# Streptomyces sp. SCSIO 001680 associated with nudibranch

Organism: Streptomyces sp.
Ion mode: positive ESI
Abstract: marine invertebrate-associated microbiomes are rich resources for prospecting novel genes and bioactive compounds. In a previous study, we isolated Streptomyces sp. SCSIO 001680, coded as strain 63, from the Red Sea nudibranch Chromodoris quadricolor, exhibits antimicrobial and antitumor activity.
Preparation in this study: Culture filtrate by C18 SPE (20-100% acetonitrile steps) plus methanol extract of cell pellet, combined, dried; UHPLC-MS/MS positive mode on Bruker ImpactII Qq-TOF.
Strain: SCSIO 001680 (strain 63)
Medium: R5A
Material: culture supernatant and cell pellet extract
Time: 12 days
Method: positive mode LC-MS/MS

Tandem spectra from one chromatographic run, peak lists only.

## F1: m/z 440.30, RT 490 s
440.30 999
376.25 280
332.24 272
300.22 198
226.16 144
260.23 137
95.17 36

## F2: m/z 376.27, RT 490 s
376.27 999
292.23 184
209.17 149
302.21 143
275.20 84
218.17 71
125.14 30
210.17 17
191.16 16
358.26 8

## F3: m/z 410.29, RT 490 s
302.23 999
378.27 557
410.29 510
228.17 444
270.21 237
260.19 190
200.19 105
230.23 83
361.24 75
286.24 61
242.22 47

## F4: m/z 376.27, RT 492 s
376.27 999
292.23 175
302.21 153
209.17 142
275.20 88
218.17 74
125.14 30
210.17 19
191.16 17
358.26 7
343.24 5

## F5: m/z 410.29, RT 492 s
302.23 999
410.29 545
378.27 538
228.17 523
270.21 291
80.14 36

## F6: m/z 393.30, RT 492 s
376.27 999
302.21 164
292.23 123
209.17 76

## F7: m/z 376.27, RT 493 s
376.27 999
292.23 172
302.21 141
209.17 137
275.20 85
218.17 72
125.14 25
210.17 17
191.16 15
376.53 11
358.26 8

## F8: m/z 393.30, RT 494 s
376.27 999
302.21 183
292.22 125
209.17 92

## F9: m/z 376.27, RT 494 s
376.27 999
292.23 199
302.21 170
209.17 159
275.20 100
218.17 84
293.21 84
303.21 33
125.14 29
210.17 19
191.16 19
376.53 15
358.26 10
343.24 6

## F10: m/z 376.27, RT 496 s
376.27 999
292.23 195
302.21 163
209.17 151
275.20 94
293.21 83
218.17 79
303.21 31
125.14 30
210.17 19
191.16 16
376.53 15
358.26 9
343.24 7

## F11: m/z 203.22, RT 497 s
203.22 999
105.15 558
95.17 534
119.16 428
147.18 316
133.17 306
109.18 224
91.14 191
123.19 160
161.19 158
67.16 55
173.18 37

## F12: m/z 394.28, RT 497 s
376.27 999
302.21 188
292.23 135
209.17 78

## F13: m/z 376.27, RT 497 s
376.27 999
292.23 180
209.17 154
302.21 144
275.20 96
218.17 80
125.14 28
191.16 17
358.26 8

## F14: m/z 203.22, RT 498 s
203.22 999
95.17 575
105.15 547
119.16 541
147.18 402
133.17 284
91.14 207
161.19 179
123.19 173
109.18 173
117.14 93
159.17 62
173.18 59
67.16 58
175.20 49

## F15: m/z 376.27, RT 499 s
376.27 999
292.23 179
209.17 163
302.21 159
275.20 87
218.17 85
125.14 33

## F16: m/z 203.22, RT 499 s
203.22 999
119.16 615
95.17 552
105.15 524
147.18 363
133.17 324
91.14 218
109.18 200
81.16 164
123.19 158
107.16 144
145.16 139
161.19 129
159.17 71
135.18 56
67.16 50
175.20 41
173.18 39

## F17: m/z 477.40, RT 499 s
221.23 999
203.22 734
95.17 628
119.16 108
133.17 99
147.18 95
163.20 55
105.15 50

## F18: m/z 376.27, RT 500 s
376.27 999
292.23 212
209.17 198
302.21 176
275.20 111
218.17 99
125.14 39

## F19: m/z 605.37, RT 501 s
605.37 999
433.30 903
415.29 184
195.11 53

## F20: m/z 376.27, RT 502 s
376.27 999
292.23 242
209.17 217
302.21 178
275.20 97
218.17 94
125.14 51

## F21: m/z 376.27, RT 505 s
376.27 999
292.23 178
209.17 165
125.14 32

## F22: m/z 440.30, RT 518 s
440.30 999
230.23 704
408.27 613
300.22 335
188.19 292
332.24 174
376.25 165
226.16 149
268.20 146
260.23 140
228.21 134
256.20 134
120.15 87
80.14 66
94.15 46
147.12 43
179.13 39
172.16 25

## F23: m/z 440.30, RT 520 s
440.30 999
230.23 684
408.27 677
300.22 432
188.19 294
376.25 231
226.16 173
332.24 169
260.23 161
256.20 135
268.20 119
120.15 57
94.15 54
198.17 47
179.13 45
80.14 37
144.14 32
147.11 31

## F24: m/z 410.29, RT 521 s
410.29 999
238.13 262
230.23 139
302.23 138
408.27 110
228.17 90
378.27 69
392.28 52
270.21 50
253.15 42
161.13 41
260.19 41
120.15 39
395.27 27
232.24 25
177.11 23
200.19 22
190.20 20
80.14 20
361.24 16
94.15 14
226.13 12
336.22 11
242.22 11
286.24 10
134.16 10

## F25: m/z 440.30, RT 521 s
440.30 999
230.23 691
408.27 597
300.22 363
188.19 317
376.25 199
332.24 171
268.20 159
226.16 138
260.23 124
256.20 123
228.21 106
120.15 60
186.14 47
95.17 46
80.14 44
147.11 42

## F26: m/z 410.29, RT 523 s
410.29 999
302.23 369
230.23 330
228.17 208
378.27 170
270.21 123
260.19 108
238.13 77
408.27 68
200.19 50
232.24 47
190.20 46
361.24 41
80.14 39
120.15 32
286.24 31
336.23 29
161.13 28
242.22 25
94.15 19
392.28 18
134.16 14
186.14 13
287.24 13
177.11 13
253.15 12
319.20 12
244.20 11

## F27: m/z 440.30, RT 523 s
440.30 999
230.23 655
408.27 563
300.22 380
188.19 315
332.24 229
376.25 196
260.23 155
256.20 146
226.16 140
120.15 60
80.14 58
179.13 52

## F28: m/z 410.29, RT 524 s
410.29 999
302.23 450
230.22 379
228.17 256
378.27 224
270.21 153
260.19 127
303.24 86
231.23 66
200.19 60
361.24 55
232.24 55
190.20 52
229.18 47
80.14 44
238.13 40
286.24 39
408.27 39
336.22 34
242.22 30
120.15 27
161.12 21
94.15 21
186.14 16
287.24 16
134.16 16
319.20 15
244.20 14

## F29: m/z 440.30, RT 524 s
440.30 999
230.23 708
408.27 663
300.22 370
188.19 302
376.25 200
332.24 183
226.16 175
260.23 162
256.20 147
94.15 52
80.14 41

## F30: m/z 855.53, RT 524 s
410.29 999
230.22 270
302.23 247
378.27 128
408.27 88
270.21 31

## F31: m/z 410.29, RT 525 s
410.29 999
302.23 480
230.23 420
228.17 280
378.27 237
270.21 165
260.19 143
303.24 97
231.23 72
200.19 68
361.24 61
379.27 61
190.20 58
232.24 55
229.18 52
80.14 45
286.24 43
336.22 39
242.22 33
120.15 28
238.13 25
408.27 24
94.15 22
161.12 19
186.14 18
287.24 17
244.20 17
319.20 16

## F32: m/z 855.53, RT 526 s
410.29 999
230.23 274
302.23 244
378.27 145
408.28 70

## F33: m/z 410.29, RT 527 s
410.29 999
302.23 500
230.23 426
228.17 285
378.27 257
270.21 165
260.19 143
303.24 99
231.23 72
379.27 65
200.19 64
361.24 61
232.24 59
190.20 56
229.18 53
80.14 49
286.24 42
336.22 38
242.22 34
271.22 31
120.15 27
261.20 24
94.15 24
408.27 21
186.14 18
244.20 17
134.16 17
161.13 17

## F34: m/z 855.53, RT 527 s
410.29 999
230.23 304
302.23 243
378.27 165
408.28 62

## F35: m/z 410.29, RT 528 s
410.29 999
302.23 522
230.23 447
228.17 297
378.27 275
270.21 176
260.19 151
303.24 104
231.23 78
200.19 69
379.27 68
232.24 63
361.24 63
190.20 60
229.18 55
80.14 50
286.24 47
336.22 41
271.22 35
242.22 34
261.20 26
120.15 25
94.15 25
408.27 19
319.20 19
134.16 18
186.14 18
161.13 18

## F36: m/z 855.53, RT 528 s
410.29 999
230.23 302
302.23 239
378.27 159
408.27 52
270.21 32

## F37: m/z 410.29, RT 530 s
410.29 999
302.23 524
230.23 450
228.17 301
378.27 270
270.21 178
260.19 152
303.24 104
231.23 76
200.19 73
379.27 69
361.24 64
232.24 62
190.20 58
229.18 54
80.14 49
286.24 48
336.22 39
271.22 34
242.22 34
120.15 28
94.15 26
261.20 25
186.14 19
408.27 18
244.20 18
287.24 17
319.20 17

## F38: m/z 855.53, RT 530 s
410.29 999
230.23 299
302.23 261
378.27 169
408.28 46
270.21 33

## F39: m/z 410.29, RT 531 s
410.29 999
302.23 533
230.23 458
228.17 303
378.27 278
270.21 183
260.19 152
303.24 106
231.23 77
379.27 70
200.19 70
361.24 66
232.24 65
190.20 59
229.18 55
80.14 52
286.24 47
336.23 42
242.22 37
271.22 35
120.15 27
261.20 26
94.15 24
186.14 19
134.16 19
244.20 18
287.24 18
319.20 18

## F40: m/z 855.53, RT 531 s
410.29 999
230.23 306
302.23 254
378.27 179
408.27 40
270.21 32

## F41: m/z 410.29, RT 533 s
410.29 999
302.23 523
230.23 451
228.17 299
378.27 272
270.21 174
260.19 153
303.24 106
231.23 78
379.27 69
200.19 67
232.24 67
361.24 66
190.20 60
229.18 55
80.14 51
286.24 45
336.22 41
242.22 34
271.22 34
120.15 27
261.20 24
94.15 24
287.24 19
186.14 18
319.20 18
134.16 18
161.13 16

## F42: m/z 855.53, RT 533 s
410.29 999
230.23 325
302.23 272
378.27 180
408.27 38
270.21 32

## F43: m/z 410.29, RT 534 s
410.29 999
302.23 517
230.23 443
228.17 298
378.27 268
270.21 176
260.19 149
303.24 103
231.23 75
200.19 70
379.27 67
361.24 66
232.24 60
190.20 59
229.18 55
80.14 49
286.24 47
336.22 40
271.22 35
242.22 33
120.15 27
261.20 25
94.15 24
244.20 18
319.20 18
186.14 17
287.24 17
134.16 17

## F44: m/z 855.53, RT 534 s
410.29 999
230.23 310
302.23 259
378.27 170
270.21 34

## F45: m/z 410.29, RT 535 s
410.29 999
302.23 521
230.23 450
228.17 294
378.27 268
270.21 175
260.19 149
303.24 104
231.23 75
200.19 73
379.27 68
361.24 67
232.24 62
190.20 59
229.18 54
80.14 50
286.24 46
336.22 41
271.22 35
242.22 34
94.15 25
120.15 25
261.20 23
186.14 18
319.20 17
244.20 16
287.24 16
410.56 16

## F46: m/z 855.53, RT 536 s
410.29 999
230.23 321
302.23 279
378.27 166
270.21 34

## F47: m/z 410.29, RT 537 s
410.29 999
302.23 498
230.23 440
228.17 284
378.27 256
270.21 169
260.19 144
303.24 99
231.23 75
200.19 68
379.27 66
361.24 61
232.24 59
190.20 57
229.18 52
80.14 50
286.24 46
336.22 38
242.22 35
271.22 32
120.15 24
94.15 24
186.14 18
287.24 18
319.20 17
134.16 17
244.20 17
410.56 16

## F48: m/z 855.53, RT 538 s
410.29 999
230.23 304
302.23 263
378.27 181

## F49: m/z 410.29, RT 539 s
410.29 999
302.23 507
230.23 438
228.17 284
378.27 250
270.21 167
260.19 148
303.24 99
231.23 71
200.19 71
361.24 60
190.20 60
232.24 60
229.18 53
80.14 51
286.24 45
336.22 38
242.22 33
120.15 24
94.15 23
186.14 18
244.20 17
319.20 17
287.24 17
134.16 17
410.55 15

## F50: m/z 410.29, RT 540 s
410.29 999
302.23 477
230.23 417
228.17 270
378.27 241
270.21 160
260.19 140
303.24 96
231.23 70
200.19 62
361.24 58
190.20 56
232.24 54
229.18 49
80.14 47
286.24 43
336.23 37
242.22 31
120.15 23
94.15 23
134.16 17
244.20 16
319.20 16
186.14 15
287.24 15
410.55 15

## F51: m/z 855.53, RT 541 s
410.29 999
230.23 356
302.23 257
378.27 177
